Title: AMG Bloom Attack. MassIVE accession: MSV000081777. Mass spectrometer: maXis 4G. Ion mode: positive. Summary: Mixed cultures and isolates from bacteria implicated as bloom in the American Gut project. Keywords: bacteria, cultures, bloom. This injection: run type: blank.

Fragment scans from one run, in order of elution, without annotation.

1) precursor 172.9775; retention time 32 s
> 50 % at m/z 146.9609, 150.0135.
15–50 % at m/z 84.9599, 102.9708, 105.9351, 123.9454, 128.9512, 149.9578, 167.9684.
≤ 15 % at m/z 147.9597.

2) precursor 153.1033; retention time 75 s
> 50 % at m/z 153.1040.
15–50 % at m/z 102.0277, 117.9967, 140.0509.
≤ 15 % at m/z 84.0461, 105.0685, 110.0183, 119.0140, 125.0702, 135.0723.

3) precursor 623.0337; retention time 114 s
> 50 % at m/z 243.9401, 245.9354, 247.9321, 289.9432, 393.9706, 540.0046, 558.0240, 623.0306.
15–50 % at m/z 246.9206, 477.9898.

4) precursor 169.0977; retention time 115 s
> 50 % at m/z 169.0981.
≤ 15 % at m/z 84.9621, 86.0907, 88.9528, 112.0266, 126.0930, 138.0774, 140.1197, 141.0677, 152.0705.

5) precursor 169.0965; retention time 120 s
> 50 % at m/z 169.0959.
15–50 % at m/z 99.0604, 143.1192, 145.0665.
≤ 15 % at m/z 111.1021, 114.1105, 125.0598, 141.1053, 141.1384, 155.0782.

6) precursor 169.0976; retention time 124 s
> 50 % at m/z 169.0973.
15–50 % at m/z 84.9614, 104.0343, 130.0039, 141.1012.
≤ 15 % at m/z 96.0780, 111.0431, 120.0081, 141.1235, 166.0739.

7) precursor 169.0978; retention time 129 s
> 50 % at m/z 169.0986.
15–50 % at m/z 84.9611, 113.1159.
≤ 15 % at m/z 80.0476, 86.0947, 100.0761, 102.9715, 116.0044, 163.0143, 166.0751.

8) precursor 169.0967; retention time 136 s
> 50 % at m/z 169.0979.
15–50 % at m/z 100.0739, 124.0769, 151.0881.
≤ 15 % at m/z 84.9576, 85.9696, 113.1086, 134.9768, 145.0582, 163.0650.

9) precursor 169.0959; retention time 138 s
> 50 % at m/z 169.0981.
15–50 % at m/z 141.1030.
≤ 15 % at m/z 96.0810, 100.0774, 111.0839, 114.0894, 120.0951, 125.0579, 140.1234, 154.0599.

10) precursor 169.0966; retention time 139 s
> 50 % at m/z 169.0973.
15–50 % at m/z 141.0976.
≤ 15 % at m/z 115.9986, 122.0831, 124.9970, 129.9795, 130.0113, 140.0923, 146.0593, 148.0183.

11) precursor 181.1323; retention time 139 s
> 50 % at m/z 181.1343.
15–50 % at m/z 153.1379.
≤ 15 % at m/z 90.9490, 109.0235, 109.0751, 117.0671, 159.9733, 162.0911, 163.0878, 177.0590.

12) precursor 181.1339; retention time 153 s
> 50 % at m/z 181.1314.
15–50 % at m/z 97.9704, 131.9768, 153.1406, 155.1183, 159.9684.
≤ 15 % at m/z 90.9479, 125.0702, 134.9433, 177.9739.

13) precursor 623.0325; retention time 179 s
> 50 % at m/z 245.9400, 623.0288.
15–50 % at m/z 212.9158, 243.9401, 246.9212, 247.9369, 331.9548, 393.9681, 477.9874, 540.0057.

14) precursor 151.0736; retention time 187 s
> 50 % at m/z 107.0854.
15–50 % at m/z 107.0158, 151.0755.
≤ 15 % at m/z 105.0605, 108.1021, 110.0112, 116.9701, 119.0169, 122.0191, 135.0937.

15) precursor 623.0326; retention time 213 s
> 50 % at m/z 243.9390, 245.9352, 247.9355, 393.9726, 475.9938, 623.0302.
15–50 % at m/z 246.9195, 269.9383, 331.9538, 558.0144.

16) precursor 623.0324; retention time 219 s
> 50 % at m/z 245.9366, 475.9923, 539.9987, 623.0312.
15–50 % at m/z 243.9423, 247.9347, 267.9401, 331.9584, 393.9708, 455.9915.

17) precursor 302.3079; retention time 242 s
> 50 % at m/z 302.3110.
≤ 15 % at m/z 88.0745, 211.8856, 214.1678, 245.1401, 254.9928, 287.1462, 289.1097, 293.9280, 297.0333.

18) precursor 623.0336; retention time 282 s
> 50 % at m/z 245.9359, 393.9743, 623.0334.
15–50 % at m/z 246.9217, 247.9321, 265.9494, 269.9364, 331.9495, 540.0025, 558.0133.

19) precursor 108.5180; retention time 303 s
> 50 % at m/z 87.0038, 96.0092.
≤ 15 % at m/z 77.9973, 82.9912, 88.0055, 97.0105, 97.9236, 98.0150, 106.0149.

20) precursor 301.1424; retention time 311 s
> 50 % at m/z 301.1403.
≤ 15 % at m/z 86.0963, 133.0902, 245.0812, 258.0011, 259.0904, 260.1602, 265.0901, 271.0858, 276.9377.

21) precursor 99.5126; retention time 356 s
> 50 % at m/z 88.0032, 97.0117.
15–50 % at m/z 74.9342, 75.9480, 87.0050, 88.0214, 92.9492, 96.0063, 97.1325, 98.0078.

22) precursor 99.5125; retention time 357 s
> 50 % at m/z 87.0138, 88.0031, 97.0107, 98.0049.
15–50 % at m/z 87.9786, 88.0223, 88.0690, 88.0906, 96.0084, 96.9944.

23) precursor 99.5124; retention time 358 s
> 50 % at m/z 88.0060, 97.0080.
15–50 % at m/z 89.5219, 99.5145.

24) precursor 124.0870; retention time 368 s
> 50 % at m/z 124.0872.
15–50 % at m/z 106.0729.

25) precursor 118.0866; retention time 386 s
> 50 % at m/z 118.0876.
≤ 15 % at m/z 75.9251, 76.9314, 76.9427, 94.9419, 96.9381, 107.0240, 114.9820.

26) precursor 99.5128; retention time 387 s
> 50 % at m/z 97.0096.
15–50 % at m/z 98.0070.
≤ 15 % at m/z 88.0052, 92.0663, 97.1289.

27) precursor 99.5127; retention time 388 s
> 50 % at m/z 97.0115.
15–50 % at m/z 97.0288.
≤ 15 % at m/z 88.0025, 97.9940.

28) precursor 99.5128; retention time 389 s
> 50 % at m/z 88.0049, 97.0099.
≤ 15 % at m/z 87.0006, 87.9819.

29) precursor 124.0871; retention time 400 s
> 50 % at m/z 124.0869.
≤ 15 % at m/z 106.0666.

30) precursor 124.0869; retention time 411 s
> 50 % at m/z 124.0896.
15–50 % at m/z 106.0731.
≤ 15 % at m/z 79.0548, 97.0724, 116.9718.

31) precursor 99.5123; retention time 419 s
> 50 % at m/z 97.0095.
≤ 15 % at m/z 74.9365, 87.0071, 88.0017, 89.0006, 97.0887.

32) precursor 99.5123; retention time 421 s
> 50 % at m/z 97.0092.
15–50 % at m/z 88.0030.
≤ 15 % at m/z 98.0088.

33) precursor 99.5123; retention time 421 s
> 50 % at m/z 97.0080.
15–50 % at m/z 88.0052, 97.1051, 98.0090.

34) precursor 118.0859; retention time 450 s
> 50 % at m/z 118.0865.
≤ 15 % at m/z 76.9352.

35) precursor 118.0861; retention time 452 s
> 50 % at m/z 118.0876.
≤ 15 % at m/z 76.9325, 94.9432, 112.9544, 114.9799.

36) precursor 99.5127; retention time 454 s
> 50 % at m/z 97.0100.
15–50 % at m/z 88.0078, 98.0064.
≤ 15 % at m/z 74.9360.

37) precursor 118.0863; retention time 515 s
> 50 % at m/z 118.0863.
≤ 15 % at m/z 94.9434.

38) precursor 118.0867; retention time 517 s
> 50 % at m/z 118.0843.
≤ 15 % at m/z 94.9367.

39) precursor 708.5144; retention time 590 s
> 50 % at m/z 663.4559.
15–50 % at m/z 327.0809, 383.1399, 439.2031, 495.2668, 607.3914, 664.4604.
≤ 15 % at m/z 251.0436, 496.2718, 608.4013.

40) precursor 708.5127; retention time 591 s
> 50 % at m/z 663.4559.
15–50 % at m/z 439.2030, 495.2668, 607.3923, 664.4598.
≤ 15 % at m/z 327.0790, 383.1427, 551.3332, 608.4008, 665.4625.

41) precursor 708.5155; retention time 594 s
> 50 % at m/z 495.2673, 663.4553, 664.4598.
15–50 % at m/z 327.0793, 383.1406, 439.2059, 496.2728, 607.3923.
≤ 15 % at m/z 440.2082, 551.3280.

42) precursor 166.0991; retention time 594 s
> 50 % at m/z 124.0870, 166.1021.
15–50 % at m/z 108.0840, 125.0855.
≤ 15 % at m/z 81.0381, 83.0588, 107.0629, 121.0797, 139.1225, 140.0846.

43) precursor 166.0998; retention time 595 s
> 50 % at m/z 124.0863, 166.0978.
15–50 % at m/z 83.0588, 148.0901.
≤ 15 % at m/z 107.0589, 110.0845, 120.0850, 125.0759, 133.1039, 148.1274.

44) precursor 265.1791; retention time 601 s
> 50 % at m/z 165.1172, 206.1416, 207.1264.
15–50 % at m/z 124.0888, 148.0876, 208.1239.
≤ 15 % at m/z 83.0595, 107.0645, 142.0992, 265.1796.

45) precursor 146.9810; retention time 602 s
> 50 % at m/z 123.9654.
15–50 % at m/z 146.9818.
≤ 15 % at m/z 75.9429, 116.9738, 117.9619, 118.0680, 128.0883, 130.9645, 132.9699, 133.9601.

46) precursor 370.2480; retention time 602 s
> 50 % at m/z 124.0878.
15–50 % at m/z 247.1750.
≤ 15 % at m/z 125.0944, 149.9490, 151.0418, 280.8871, 313.1821, 320.8307, 326.9204, 349.8909.

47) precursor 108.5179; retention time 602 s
> 50 % at m/z 87.0048, 96.0091, 97.0101, 106.0144.
15–50 % at m/z 88.0054, 105.0142.
≤ 15 % at m/z 78.0000, 86.0073, 98.0167, 104.0258.

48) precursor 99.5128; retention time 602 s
> 50 % at m/z 97.0102.
15–50 % at m/z 88.0034.
≤ 15 % at m/z 87.0050, 96.0088, 98.0075.

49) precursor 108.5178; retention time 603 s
> 50 % at m/z 87.0041, 96.0093.
15–50 % at m/z 97.0100, 106.0135.
≤ 15 % at m/z 86.0086, 88.0047, 90.9465, 95.0102, 98.0141, 105.0146.

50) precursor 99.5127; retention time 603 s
> 50 % at m/z 97.0099.
15–50 % at m/z 87.0029, 88.0046, 96.0099, 98.0081.
≤ 15 % at m/z 90.9475, 92.9477.

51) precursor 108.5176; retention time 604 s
> 50 % at m/z 87.0042, 96.0092.
15–50 % at m/z 105.0146.
≤ 15 % at m/z 77.9987, 86.0068, 95.0112, 97.0075, 98.0144, 99.0133, 99.9491.

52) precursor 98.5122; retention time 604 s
> 50 % at m/z 87.0041, 96.0096, 97.0103.
≤ 15 % at m/z 87.1021, 88.0045, 88.9532, 92.9022, 95.0209, 95.9807, 96.0453.

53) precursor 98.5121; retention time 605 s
> 50 % at m/z 87.0042, 96.0093.
15–50 % at m/z 97.0112.
≤ 15 % at m/z 77.9976, 86.0069, 88.0050, 90.9468.

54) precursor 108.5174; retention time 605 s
> 50 % at m/z 87.0040, 96.0093.
≤ 15 % at m/z 77.0015, 86.0077, 95.0111, 97.0116, 99.0121, 105.0157, 106.0159.

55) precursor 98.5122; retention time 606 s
> 50 % at m/z 87.0042, 96.0095.
≤ 15 % at m/z 77.9984, 90.9467, 95.0116, 97.0100.

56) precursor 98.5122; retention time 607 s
> 50 % at m/z 87.0040, 96.0088.
≤ 15 % at m/z 77.9998, 88.0055, 90.9482, 95.0115, 97.0103.

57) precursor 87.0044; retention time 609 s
> 50 % at m/z 87.0047.
15–50 % at m/z 77.0009, 78.0027.

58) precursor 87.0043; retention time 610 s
> 50 % at m/z 87.0029.
15–50 % at m/z 78.0004, 82.9975.

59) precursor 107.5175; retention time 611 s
> 50 % at m/z 86.0073, 87.0046, 95.0122.
15–50 % at m/z 88.9299, 96.0106, 105.0147.
≤ 15 % at m/z 86.9831, 90.9455, 93.0181, 104.0054.

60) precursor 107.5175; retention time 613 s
> 50 % at m/z 86.0061, 95.0126, 96.0088.
15–50 % at m/z 87.0034, 88.9377.
≤ 15 % at m/z 90.9486, 94.9913, 97.9986, 104.0162, 105.0159.

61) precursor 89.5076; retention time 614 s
> 50 % at m/z 87.0042.
≤ 15 % at m/z 86.0067.

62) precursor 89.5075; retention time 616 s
> 50 % at m/z 87.0042.
≤ 15 % at m/z 77.9989, 86.0069.

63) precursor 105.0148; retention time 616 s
> 50 % at m/z 79.0537, 86.9374, 99.0251.
15–50 % at m/z 88.9316, 90.0197, 96.0115, 102.9472, 103.0321, 103.0553.

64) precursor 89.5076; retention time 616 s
> 50 % at m/z 87.0043.
≤ 15 % at m/z 77.9986, 86.0065.

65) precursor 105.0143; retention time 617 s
> 50 % at m/z 79.0564, 80.0476, 81.0150, 90.0200, 96.0092, 103.0194, 103.0495.
15–50 % at m/z 90.9304, 95.0492.

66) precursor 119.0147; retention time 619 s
> 50 % at m/z 87.0051, 96.0090, 105.0159, 112.9573.
15–50 % at m/z 75.9186, 89.9624, 95.0168, 97.0064, 111.9686, 113.9629.

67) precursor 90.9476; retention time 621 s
> 50 % at m/z 88.0061, 90.9500.
15–50 % at m/z 75.9953, 79.0194, 80.9946, 88.0337, 88.9866.
≤ 15 % at m/z 77.9967.

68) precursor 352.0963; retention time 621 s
> 50 % at m/z 329.0797.
15–50 % at m/z 287.0316.
≤ 15 % at m/z 156.8976, 186.9846, 265.9123, 275.0876, 281.0618, 285.0956, 306.3620, 307.8787.

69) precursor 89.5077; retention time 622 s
> 50 % at m/z 87.0043.
≤ 15 % at m/z 77.9985.

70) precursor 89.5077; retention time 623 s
> 50 % at m/z 87.0042.
≤ 15 % at m/z 86.0082.

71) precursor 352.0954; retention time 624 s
> 50 % at m/z 329.0804.
15–50 % at m/z 285.0916, 287.0191, 330.0885.
≤ 15 % at m/z 157.9907, 160.0089, 167.0855, 281.0724, 311.0729, 327.0751.

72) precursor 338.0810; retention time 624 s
> 50 % at m/z 315.0656.
15–50 % at m/z 167.1180.
≤ 15 % at m/z 243.0089, 266.8476, 269.0615, 272.0733, 285.1169, 316.0728, 317.1159, 331.1196.

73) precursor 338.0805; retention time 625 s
> 50 % at m/z 315.0639.
15–50 % at m/z 271.0745, 331.1221.
≤ 15 % at m/z 84.9614, 125.0721, 167.1177, 273.8584, 282.8510, 313.0555, 315.0143.

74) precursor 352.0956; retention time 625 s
> 50 % at m/z 329.0824.
15–50 % at m/z 281.0490, 285.0879, 330.0889.
≤ 15 % at m/z 168.1407, 195.0259, 227.0083, 283.0174, 311.0657, 331.0950.

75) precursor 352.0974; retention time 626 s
> 50 % at m/z 329.0813.
15–50 % at m/z 287.0378.
≤ 15 % at m/z 149.1096, 153.0291, 211.1434, 224.9953, 271.0411, 285.0975, 285.8496, 330.0795.

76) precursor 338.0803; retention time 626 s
> 50 % at m/z 315.0619.
15–50 % at m/z 84.9579, 239.0494, 243.0088, 248.8503, 271.0724, 291.8699, 300.2054, 329.9205, 331.1208.

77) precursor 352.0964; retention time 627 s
> 50 % at m/z 329.0798.
≤ 15 % at m/z 141.0896, 211.0182, 243.0100, 281.0546, 285.0948, 287.0325, 296.9063, 311.0726, 332.0675.

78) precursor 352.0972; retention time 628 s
> 50 % at m/z 329.0795.
15–50 % at m/z 136.9926, 215.9206, 243.0105, 285.0877, 311.0678, 330.0841, 331.0987.
≤ 15 % at m/z 285.0530, 289.8592.

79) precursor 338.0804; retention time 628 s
> 50 % at m/z 315.0663.
15–50 % at m/z 271.0701, 314.0730.
≤ 15 % at m/z 143.9790, 144.9700, 147.9399, 155.0021, 160.0118, 269.0975, 331.1189.

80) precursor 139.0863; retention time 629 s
> 50 % at m/z 139.0889.
15–50 % at m/z 113.9662, 121.0797.
≤ 15 % at m/z 95.0603, 102.9505, 116.9795, 117.9557, 118.9425, 121.0377, 131.9711.

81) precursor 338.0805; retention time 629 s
> 50 % at m/z 315.0698.
15–50 % at m/z 250.8585, 314.0510, 331.1228.
≤ 15 % at m/z 84.9459, 86.0615, 200.9703, 239.0535, 303.1185, 317.1006.

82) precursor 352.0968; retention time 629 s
> 50 % at m/z 329.0818.
15–50 % at m/z 181.1293, 285.0602, 285.0900, 287.0205, 289.0386, 309.0679, 327.0850, 331.1061, 352.0955.

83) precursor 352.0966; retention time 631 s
> 50 % at m/z 329.0807.
15–50 % at m/z 243.0011, 285.0974, 311.0712, 327.0767, 331.0767.
≤ 15 % at m/z 89.9624, 160.0052, 183.0013, 330.0895.

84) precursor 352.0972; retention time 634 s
> 50 % at m/z 329.0810.
15–50 % at m/z 285.0905, 305.1059.
≤ 15 % at m/z 84.9628, 207.0180, 220.9822, 231.0509, 233.0049, 281.0538, 352.1024.

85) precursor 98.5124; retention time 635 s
> 50 % at m/z 87.0043, 96.0097.
≤ 15 % at m/z 77.9968, 81.9369, 86.0058, 90.9471, 95.0090, 97.0096.

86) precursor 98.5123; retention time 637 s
> 50 % at m/z 87.0039, 96.0100.
≤ 15 % at m/z 86.0083, 88.0063, 88.9529, 90.9451, 95.0114.

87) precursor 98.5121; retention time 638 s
> 50 % at m/z 87.0046, 96.0094.
≤ 15 % at m/z 78.0001, 87.0570, 95.0077, 97.0069.

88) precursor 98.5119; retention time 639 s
> 50 % at m/z 87.0045, 96.0084.
≤ 15 % at m/z 77.0048, 78.0041, 80.0074, 86.0056, 88.0243, 95.0101, 97.0086.

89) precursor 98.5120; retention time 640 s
> 50 % at m/z 87.0042, 96.0092.
≤ 15 % at m/z 74.9302, 77.9982, 82.9960, 86.0088, 87.0903, 95.0126, 95.8755, 97.0114.

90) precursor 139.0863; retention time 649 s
> 50 % at m/z 139.0879.
15–50 % at m/z 109.0778.
≤ 15 % at m/z 86.9407, 97.9810, 111.0876, 112.9481, 114.0716, 116.9670, 120.0491, 121.0765.

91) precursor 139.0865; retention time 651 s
> 50 % at m/z 139.0882.
15–50 % at m/z 121.0731.
≤ 15 % at m/z 83.0583, 88.9527, 99.9241, 108.0711, 116.9661, 117.9526, 119.9501, 136.9718.

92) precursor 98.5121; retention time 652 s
> 50 % at m/z 87.0041.
15–50 % at m/z 96.0088.
≤ 15 % at m/z 89.9382, 90.9436.

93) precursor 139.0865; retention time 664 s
> 50 % at m/z 139.0843.
15–50 % at m/z 109.0733, 121.0778.
≤ 15 % at m/z 96.9067, 110.9571, 115.9606, 116.9664, 122.0221, 125.9689, 129.9629.

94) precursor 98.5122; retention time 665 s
> 50 % at m/z 87.0039, 96.0101.
≤ 15 % at m/z 96.1300.

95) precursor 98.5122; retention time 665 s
> 50 % at m/z 87.0045.
≤ 15 % at m/z 77.9994, 96.0085.

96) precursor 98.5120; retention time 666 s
> 50 % at m/z 87.0041, 96.0079.
≤ 15 % at m/z 78.0041, 80.9430, 96.0573, 97.0098.

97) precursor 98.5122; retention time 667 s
> 50 % at m/z 87.0042, 96.0101.
≤ 15 % at m/z 81.9624, 81.9947, 86.0079, 88.0257, 90.9493, 95.9887, 96.9253.

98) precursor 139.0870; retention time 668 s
> 50 % at m/z 139.0835.
15–50 % at m/z 121.0747.
≤ 15 % at m/z 93.0454, 95.0492, 96.0686, 108.0684, 109.0777, 115.9407, 121.1270, 122.0866.

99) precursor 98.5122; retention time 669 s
> 50 % at m/z 87.0049, 96.0091.
≤ 15 % at m/z 77.9978, 82.0937, 86.0077, 97.0108.

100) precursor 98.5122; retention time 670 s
> 50 % at m/z 87.0052.
15–50 % at m/z 96.0081.
≤ 15 % at m/z 94.0249.
